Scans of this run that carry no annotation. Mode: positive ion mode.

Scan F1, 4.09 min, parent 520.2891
80.055;22
83.047;22
89.059;69
95.078;27
115.040;37
133.088;37
155.095;22
199.130;47
201.153;34
219.099;27
249.111;34
291.122;36
331.149;24
358.168;27
387.201;23
420.128;23
455.227;22
517.277;57
517.320;27
517.776;61
518.243;53
518.277;100

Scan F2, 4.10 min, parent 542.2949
133.086;10
150.100;9
161.104;9
179.132;9
189.111;9
199.134;24
202.060;8
216.121;9
377.224;9
416.075;9
417.267;9
437.221;9
477.716;10
487.499;8
493.249;11
519.274;9
524.243;10
539.230;13
539.288;24
539.825;10
540.281;22
542.299;100

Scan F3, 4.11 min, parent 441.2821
91.052;3
135.115;3
137.063;3
159.083;3
161.065;4
166.093;3
171.105;3
171.123;3
174.121;3
180.084;4
186.121;3
203.106;3
233.155;3
241.175;3
269.106;3
333.120;4
349.130;3
376.256;3
405.889;3
439.233;21
439.279;5
441.282;100

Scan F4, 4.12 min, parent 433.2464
97.098;5
107.084;4
110.055;3
117.066;3
125.095;16
143.105;4
171.102;20
172.106;3
189.112;11
199.129;3
227.129;63
228.131;10
239.147;2
245.138;100
246.141;7
319.161;3
397.222;31
398.221;7
415.233;61
416.241;11
417.241;6
431.245;7

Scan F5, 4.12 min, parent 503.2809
85.060;6
89.057;6
121.065;5
123.074;6
151.111;7
161.102;5
161.131;7
202.114;5
210.096;6
215.135;5
224.087;5
251.078;7
265.145;6
277.102;6
289.140;6
382.205;5
387.197;5
417.201;10
500.217;9
500.294;8
501.278;15
503.280;100

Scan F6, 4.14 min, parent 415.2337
83.083;28
125.098;17
132.084;12
139.078;10
167.073;9
183.048;10
189.125;9
215.122;18
216.129;14
227.127;13
241.146;9
285.026;9
291.148;11
322.124;9
358.130;10
367.169;12
379.248;10
391.184;10
396.238;14
397.260;11
406.663;10
415.235;100

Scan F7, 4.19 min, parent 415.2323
83.083;5
97.099;7
120.072;5
125.091;7
143.115;7
154.103;5
157.090;5
167.071;6
185.105;5
189.112;5
190.116;8
213.151;5
217.096;5
227.128;19
237.137;6
270.141;5
289.079;6
397.225;13
408.692;6
413.202;8
413.259;8
415.234;100

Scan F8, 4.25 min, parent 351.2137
82.071;5
85.063;7
108.080;5
165.088;4
176.111;4
185.096;6
193.078;4
196.084;4
207.139;6
210.157;5
233.118;5
239.132;4
249.139;4
251.125;4
285.185;5
291.137;5
326.093;6
333.207;8
341.183;4
349.205;24
349.239;6
351.216;100

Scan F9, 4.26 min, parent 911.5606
167.072;3
177.111;4
199.135;3
216.068;3
267.151;3
271.159;4
287.148;4
317.168;4
350.145;3
380.105;3
459.238;3
518.284;3
593.747;3
754.426;3
757.447;3
767.407;3
813.495;3
907.491;3
907.577;6
909.462;3
909.546;9
911.554;100

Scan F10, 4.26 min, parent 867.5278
189.113;4
203.147;3
246.094;3
251.157;3
365.207;3
368.051;3
385.190;3
407.205;3
441.221;3
507.289;4
512.747;3
537.293;5
537.370;3
572.692;3
579.293;4
583.513;3
629.418;3
772.499;3
863.500;6
865.444;7
865.521;10
867.528;100

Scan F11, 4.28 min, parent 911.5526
150.103;2
229.140;4
253.151;2
311.140;2
337.137;3
381.162;2
431.205;2
449.035;2
471.194;2
476.176;2
491.277;3
536.239;2
554.144;2
561.326;2
658.972;2
831.350;2
907.518;4
908.504;7
908.593;3
909.454;3
909.519;7
911.561;100

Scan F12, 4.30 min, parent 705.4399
211.077;2
215.124;2
303.143;2
323.231;1
351.209;2
375.193;2
377.192;2
400.198;2
486.270;1
582.244;2
593.345;2
673.375;2
688.399;2
694.334;2
698.834;2
701.461;1
702.296;1
702.374;4
703.379;10
703.870;2
703.911;2
705.441;100

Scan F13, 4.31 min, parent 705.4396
89.056;2
133.085;1
133.100;1
199.132;1
215.121;1
240.172;2
322.260;1
353.230;1
375.199;2
385.183;2
392.124;1
685.370;1
688.379;2
702.378;3
702.495;2
703.080;1
703.336;2
703.387;3
703.442;3
703.833;1
703.896;2
705.441;100

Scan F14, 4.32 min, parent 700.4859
133.089;17
143.107;27
147.083;18
193.121;16
199.134;100
215.123;17
221.150;20
239.168;42
241.139;17
321.241;44
322.245;33
339.256;48
373.202;23
375.186;17
375.233;18
507.327;33
547.344;42
647.437;69
685.347;19
697.360;22
698.359;34
700.484;96

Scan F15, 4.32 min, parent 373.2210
99.078;4
115.039;5
123.043;8
139.051;5
139.100;6
143.023;5
155.098;5
167.072;5
167.102;5
189.891;5
205.990;5
213.078;5
229.145;9
230.990;5
256.153;8
265.137;5
329.958;6
331.171;5
357.173;9
365.145;5
371.232;8
373.218;100

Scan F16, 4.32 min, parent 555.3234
83.083;8
133.082;6
143.108;12
177.113;13
184.076;9
189.042;6
199.137;7
209.152;6
239.162;8
255.118;6
269.136;6
277.221;11
319.663;6
401.207;8
464.260;7
519.311;7
535.283;7
552.314;35
552.822;22
553.299;18
553.776;6
555.323;100

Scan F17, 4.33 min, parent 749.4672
181.086;1
184.073;2
199.133;2
239.167;3
273.135;2
276.153;1
322.245;2
419.230;1
439.266;2
486.288;1
593.374;2
619.862;1
735.924;1
738.909;1
745.505;2
745.921;2
746.381;2
746.851;1
747.324;2
747.445;6
747.497;1
749.468;100

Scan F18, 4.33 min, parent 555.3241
119.085;8
141.086;5
149.135;5
177.125;5
184.072;6
199.130;9
213.112;5
215.129;8
232.134;5
277.208;6
291.158;6
339.250;6
350.145;6
464.254;8
465.260;5
476.215;5
552.312;23
552.816;15
553.244;7
553.308;18
553.363;6
555.322;100

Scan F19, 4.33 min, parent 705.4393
184.071;3
199.133;3
239.162;2
277.224;2
301.161;2
314.179;2
321.246;2
353.212;3
359.293;3
375.200;2
378.240;2
383.220;2
415.908;2
447.222;3
466.686;2
547.307;5
619.811;3
678.814;3
702.492;4
702.870;3
703.389;6
705.436;100

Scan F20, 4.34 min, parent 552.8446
89.056;24
91.053;11
125.097;22
133.084;20
177.108;16
193.129;14
195.138;17
199.132;100
269.148;14
277.215;22
376.213;13
377.197;12
449.231;12
456.264;16
464.258;19
464.759;17
476.271;12
493.265;18
550.272;12
550.302;17
551.240;11
551.319;77

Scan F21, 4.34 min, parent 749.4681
133.081;3
187.129;2
199.132;3
223.104;2
310.117;2
329.160;2
331.164;2
341.153;2
347.174;2
367.238;2
411.231;2
505.275;3
525.298;2
649.378;2
650.393;2
673.946;2
736.620;2
737.946;3
746.842;2
747.400;5
747.436;4
749.468;100

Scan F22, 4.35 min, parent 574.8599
89.060;50
149.100;79
177.112;41
199.130;100
233.066;43
239.158;66
252.086;61
265.142;49
395.145;50
437.230;48
472.281;49
486.271;54
498.286;52
499.288;46
508.751;43
517.251;53
532.297;49
543.326;46
548.349;50
572.278;57
573.251;72
573.315;96

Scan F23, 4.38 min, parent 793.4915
174.094;4
184.067;6
199.132;4
200.137;5
204.104;4
215.130;4
221.143;4
233.050;4
325.191;3
340.264;4
387.197;3
437.178;4
471.261;3
636.267;3
778.429;3
789.448;3
790.463;6
790.538;3
791.327;4
791.434;9
791.497;7
793.496;100

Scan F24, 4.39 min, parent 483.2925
123.039;7
127.037;5
144.079;4
163.109;5
169.115;5
227.147;4
245.061;5
268.097;4
277.100;6
291.212;5
321.174;4
327.176;5
334.151;5
337.147;6
342.143;4
358.209;4
396.223;5
466.336;6
469.267;4
481.244;10
481.281;9
483.292;100

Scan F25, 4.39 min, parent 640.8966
83.048;30
105.067;31
133.086;57
137.060;35
177.112;41
199.132;69
233.071;34
239.160;71
277.214;41
321.152;41
321.252;100
353.193;34
381.219;33
457.054;32
542.340;42
564.339;38
564.866;31
565.342;37
590.346;32
638.351;49
638.835;39
639.311;50

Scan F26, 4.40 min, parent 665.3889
89.059;9
125.093;6
133.087;8
199.130;8
223.130;7
239.166;10
240.172;6
321.246;11
343.211;10
365.651;6
388.228;6
566.347;6
586.345;6
586.842;15
636.403;9
662.380;34
662.894;27
662.950;7
663.316;7
663.376;23
663.875;6
665.390;100

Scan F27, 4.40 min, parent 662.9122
89.057;32
133.088;59
172.092;38
177.117;29
199.145;41
215.122;35
237.112;32
321.150;28
321.241;55
349.197;32
387.193;38
389.215;28
546.365;35
566.331;48
586.339;50
587.321;28
636.889;35
659.380;57
660.314;33
660.394;63
661.391;92
662.907;100

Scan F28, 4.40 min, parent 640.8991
111.078;63
133.084;54
167.103;42
199.131;62
207.058;39
215.128;54
221.141;55
239.167;47
265.163;42
277.090;43
277.215;100
295.225;52
332.119;39
339.246;71
375.691;39
544.301;50
614.370;43
637.336;50
637.392;69
638.377;54
639.315;68
639.372;67

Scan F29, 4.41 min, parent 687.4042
89.058;8
161.098;7
189.043;7
215.126;9
239.165;22
305.144;8
349.176;8
365.192;7
367.022;7
481.262;7
533.281;7
588.347;18
608.348;11
634.865;7
683.865;8
684.399;36
684.881;9
684.920;15
685.372;23
685.393;24
685.464;9
687.402;100

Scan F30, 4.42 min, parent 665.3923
81.065;8
149.096;10
185.101;7
215.129;15
239.168;9
249.041;7
259.151;7
277.210;7
321.241;7
329.152;8
333.161;7
349.666;9
351.194;8
537.289;8
636.386;7
645.292;7
662.386;27
662.881;9
662.910;8
663.398;21
663.874;12
665.390;100

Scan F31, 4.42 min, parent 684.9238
133.090;34
141.124;31
149.093;42
199.134;91
239.167;84
265.172;33
277.219;30
293.132;31
358.175;37
434.268;54
449.294;30
543.290;32
662.333;30
668.355;36
668.415;29
676.340;31
681.350;91
681.401;44
682.358;50
683.340;54
683.392;70
684.915;100

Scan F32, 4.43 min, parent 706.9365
133.086;51
189.088;25
197.120;28
199.132;40
215.128;24
237.143;26
239.167;27
277.220;26
353.234;29
361.185;30
379.211;22
381.181;34
405.201;22
630.369;47
630.887;34
686.390;32
699.746;25
703.357;48
703.417;30
704.375;38
704.434;37
705.392;100

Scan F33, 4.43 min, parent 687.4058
89.058;10
133.084;14
147.046;7
153.019;10
199.135;7
319.152;10
321.243;8
323.233;7
326.178;7
339.206;8
339.263;14
343.175;7
373.191;7
377.222;10
588.321;7
588.842;12
673.403;11
684.398;28
684.883;14
685.408;24
685.894;10
687.409;100

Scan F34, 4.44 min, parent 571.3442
79.053;4
89.057;7
133.084;5
166.090;6
177.119;6
191.101;4
199.128;6
215.124;4
225.149;4
259.153;5
458.749;5
471.261;9
483.802;4
504.221;4
535.322;4
553.349;6
554.311;5
568.308;6
569.295;12
569.330;14
569.829;5
571.346;100

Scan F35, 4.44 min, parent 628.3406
133.086;10
135.083;14
171.100;11
201.112;26
202.117;11
215.130;24
216.124;9
273.165;10
289.153;11
337.135;9
348.213;11
523.337;10
571.360;10
625.032;13
625.350;23
625.821;16
625.865;12
626.038;10
626.276;10
626.374;20
626.437;13
628.337;100

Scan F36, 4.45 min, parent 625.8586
212.917;5
215.126;3
227.927;3
243.939;3
245.933;7
247.931;5
269.936;4
287.945;5
290.929;4
331.950;4
351.958;4
393.970;4
413.978;5
455.989;4
475.990;6
477.988;5
540.007;11
541.008;6
558.022;4
622.031;65
623.032;100
624.033;20

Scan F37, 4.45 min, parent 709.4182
133.088;16
141.067;11
199.131;21
201.116;12
215.129;19
239.161;11
245.134;9
348.210;10
443.869;11
453.146;9
463.224;9
545.363;9
564.344;10
610.859;10
673.408;11
680.405;12
706.408;24
706.930;16
707.365;25
707.416;22
707.441;25
709.417;100

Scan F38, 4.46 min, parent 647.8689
89.054;29
133.086;30
189.042;46
197.117;31
201.117;91
215.129;100
223.135;30
235.130;22
259.161;25
348.194;26
493.283;22
517.291;31
552.305;34
577.848;25
613.376;23
630.863;23
644.335;27
644.397;25
645.310;33
645.359;37
645.423;40
646.328;62

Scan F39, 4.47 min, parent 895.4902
89.060;4
138.056;3
182.132;3
199.136;2
215.131;6
219.106;2
223.071;2
243.142;3
289.179;2
331.079;3
446.931;3
468.224;3
484.291;3
508.321;3
868.377;3
891.490;5
891.540;4
892.484;3
892.537;4
893.484;6
893.536;9
895.488;100

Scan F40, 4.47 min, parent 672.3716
89.060;28
133.085;71
165.090;22
199.131;21
200.139;27
201.110;79
202.107;24
215.129;100
245.141;21
271.156;21
305.164;20
349.164;20
398.226;21
491.303;21
657.377;26
668.408;25
669.308;26
669.361;36
669.878;60
670.360;28
670.842;24
672.375;82

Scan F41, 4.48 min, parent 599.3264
87.041;13
89.058;24
107.086;11
125.097;9
133.084;12
171.103;14
179.101;10
187.133;24
215.119;45
259.151;9
321.122;13
343.173;8
564.295;9
579.341;13
579.838;11
588.332;11
596.331;30
596.395;11
596.844;22
597.321;31
597.378;17
599.333;100

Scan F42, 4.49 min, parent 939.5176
215.129;2
262.013;2
267.097;2
314.174;2
322.015;2
339.260;2
354.102;2
376.018;2
436.237;2
535.313;2
629.295;3
803.363;3
895.530;3
935.473;3
935.513;2
935.563;4
936.518;3
936.567;5
937.412;2
937.490;6
937.534;5
939.516;100

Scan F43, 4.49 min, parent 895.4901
153.062;4
201.108;6
215.128;7
216.133;4
303.177;3
304.148;3
393.225;3
397.168;3
413.186;3
459.266;3
485.293;3
545.317;3
619.337;3
654.359;4
707.386;3
875.447;4
891.486;5
892.479;5
892.536;4
893.434;3
893.493;7
895.487;100

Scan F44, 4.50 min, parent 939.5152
175.077;2
215.125;4
216.133;4
237.076;2
304.185;2
330.200;2
332.126;2
349.197;3
361.240;2
453.254;2
628.323;2
795.448;2
935.493;4
935.563;15
936.062;2
936.466;2
936.508;2
936.549;5
937.435;2
937.505;5
937.568;4
939.518;100

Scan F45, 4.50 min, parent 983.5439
191.089;2
215.128;5
227.128;2
250.042;2
297.117;2
303.172;2
314.109;2
327.173;2
389.186;2
487.656;2
522.342;2
545.370;2
563.257;2
649.286;2
655.367;2
661.739;2
962.596;2
979.576;7
980.588;5
981.527;2
981.607;3
983.544;100

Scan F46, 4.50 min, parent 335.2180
109.009;9
119.085;20
135.078;7
157.100;7
165.089;10
166.072;8
176.063;7
181.070;7
183.077;9
185.123;9
188.930;9
193.131;9
221.131;8
245.066;14
262.203;9
271.202;9
287.064;7
300.119;7
317.176;10
333.169;15
333.199;19
335.222;100

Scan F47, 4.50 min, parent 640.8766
89.058;24
125.096;23
133.085;31
163.110;18
181.087;18
187.131;72
189.110;22
199.133;51
207.152;20
215.127;100
221.116;22
303.136;19
309.191;19
333.181;21
440.219;22
623.358;41
624.377;18
637.280;18
637.357;26
638.375;19
638.663;20
639.351;59

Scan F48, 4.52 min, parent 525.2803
91.053;18
97.100;20
119.083;18
157.117;21
165.086;18
171.102;18
183.107;23
199.143;26
215.128;100
216.140;19
259.153;21
277.085;18
335.220;18
420.237;19
505.284;33
511.347;19
514.287;28
521.368;20
522.258;37
522.299;39
522.796;32
523.276;65

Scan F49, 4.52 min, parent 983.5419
133.085;5
140.121;3
165.068;2
197.148;2
215.126;10
216.128;2
259.160;3
260.167;4
367.177;2
370.021;2
479.209;3
622.304;2
709.788;3
966.394;3
979.052;2
979.474;2
979.534;4
979.608;6
980.495;3
980.558;4
981.572;8
983.545;100

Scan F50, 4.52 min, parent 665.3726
121.074;27
137.092;18
139.076;15
177.111;24
184.075;15
187.132;40
189.110;22
202.858;13
215.127;75
259.157;17
316.173;13
487.265;17
635.361;20
645.380;36
654.379;15
662.353;26
662.406;33
662.888;22
663.282;19
663.356;63
663.866;31
665.372;100

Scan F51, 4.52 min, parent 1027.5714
133.083;2
195.120;2
203.000;2
215.128;8
216.127;4
259.155;2
303.181;4
304.171;2
443.248;2
469.243;2
529.353;2
531.285;2
539.347;2
551.331;2
839.455;2
840.473;3
1023.582;5
1024.551;3
1024.667;2
1025.565;4
1025.626;4
1027.571;100

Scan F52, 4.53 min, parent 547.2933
89.058;6
133.087;11
171.104;4
177.111;5
189.118;5
199.134;12
201.147;6
215.127;35
216.134;6
222.108;6
303.183;6
398.220;7
433.243;4
453.268;8
454.233;4
518.298;6
527.293;12
527.797;5
544.283;16
544.783;9
545.296;19
547.291;100

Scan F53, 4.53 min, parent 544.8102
89.056;20
97.101;37
125.094;34
133.086;44
157.120;19
171.099;58
173.108;18
177.109;25
189.111;38
199.134;45
215.128;100
216.131;20
233.072;40
251.137;24
257.141;19
283.821;20
406.209;22
489.319;21
527.280;21
535.308;21
542.309;36
543.294;51

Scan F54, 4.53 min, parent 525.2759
89.056;26
123.079;13
143.107;17
159.123;12
169.120;12
171.119;13
197.115;26
215.128;63
259.152;12
272.162;13
300.176;20
317.675;13
347.207;13
391.236;12
420.134;14
505.277;20
509.306;12
512.329;14
522.270;58
522.775;37
523.287;43
525.278;100

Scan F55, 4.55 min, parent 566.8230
97.099;11
113.093;10
133.084;16
169.122;16
177.110;11
189.114;12
215.128;100
216.128;25
221.141;10
259.159;12
295.161;11
391.242;10
505.317;11
519.280;13
549.303;35
551.313;10
563.317;13
563.376;43
564.307;11
564.376;45
565.259;14
565.307;31

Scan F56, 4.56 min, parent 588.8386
83.083;14
125.097;29
133.083;14
145.086;9
171.103;31
187.114;9
189.110;20
215.128;100
216.130;12
253.148;10
259.149;12
303.187;17
335.213;10
371.219;11
420.238;14
518.292;13
558.026;11
569.325;9
571.315;16
585.288;10
586.341;19
587.329;39

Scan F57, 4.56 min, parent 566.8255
89.057;13
101.062;11
121.075;13
125.096;12
127.074;15
133.085;18
137.056;10
171.104;26
197.117;15
199.137;10
215.128;100
259.150;13
263.078;10
301.166;9
347.204;13
385.313;12
496.777;12
549.300;14
563.362;18
564.365;30
565.306;22
566.817;16

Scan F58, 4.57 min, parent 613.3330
89.058;4
133.084;4
177.118;5
189.113;3
199.136;7
201.113;3
215.128;41
216.127;5
303.178;5
347.209;7
508.789;4
518.287;4
593.336;12
593.836;5
601.321;3
602.337;3
609.836;3
610.323;18
610.843;17
611.339;15
611.825;5
613.329;100

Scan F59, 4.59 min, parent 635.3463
89.058;11
97.095;4
125.096;4
133.085;6
199.135;4
215.128;46
216.125;4
259.158;6
530.306;7
562.322;4
615.351;7
615.857;5
616.345;4
624.344;4
631.379;4
632.292;4
632.335;20
632.400;4
632.849;17
633.362;26
633.817;6
635.343;100

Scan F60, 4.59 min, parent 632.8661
121.078;15
125.097;10
147.081;11
171.134;10
189.113;10
215.129;100
216.132;30
259.154;9
267.170;11
323.126;9
393.207;11
530.315;11
541.328;9
613.364;11
615.357;26
625.357;10
629.352;21
630.351;12
630.889;10
631.295;11
631.342;29
632.860;47

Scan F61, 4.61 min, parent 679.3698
87.039;6
89.060;6
121.073;9
133.086;6
177.111;5
193.126;5
197.120;12
215.130;67
216.127;8
229.125;6
259.152;8
271.156;6
347.205;5
350.141;9
389.724;5
663.378;4
676.367;24
676.475;7
676.887;21
677.377;17
677.462;7
679.369;100

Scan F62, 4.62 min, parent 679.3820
83.083;10
89.057;25
107.085;12
133.084;19
134.092;11
163.044;10
197.123;10
215.128;100
216.132;15
303.176;17
337.195;11
347.181;16
436.259;12
525.289;12
662.349;10
670.885;11
676.323;11
676.359;10
676.394;11
676.860;25
676.895;31
677.391;55

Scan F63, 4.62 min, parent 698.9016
89.060;8
133.086;14
189.110;8
197.114;8
215.128;100
216.130;18
259.150;19
295.169;9
303.178;8
349.194;8
373.205;18
375.193;7
596.329;8
606.333;9
681.372;9
690.896;14
695.380;19
696.374;15
696.434;14
696.930;8
697.373;17
698.895;30
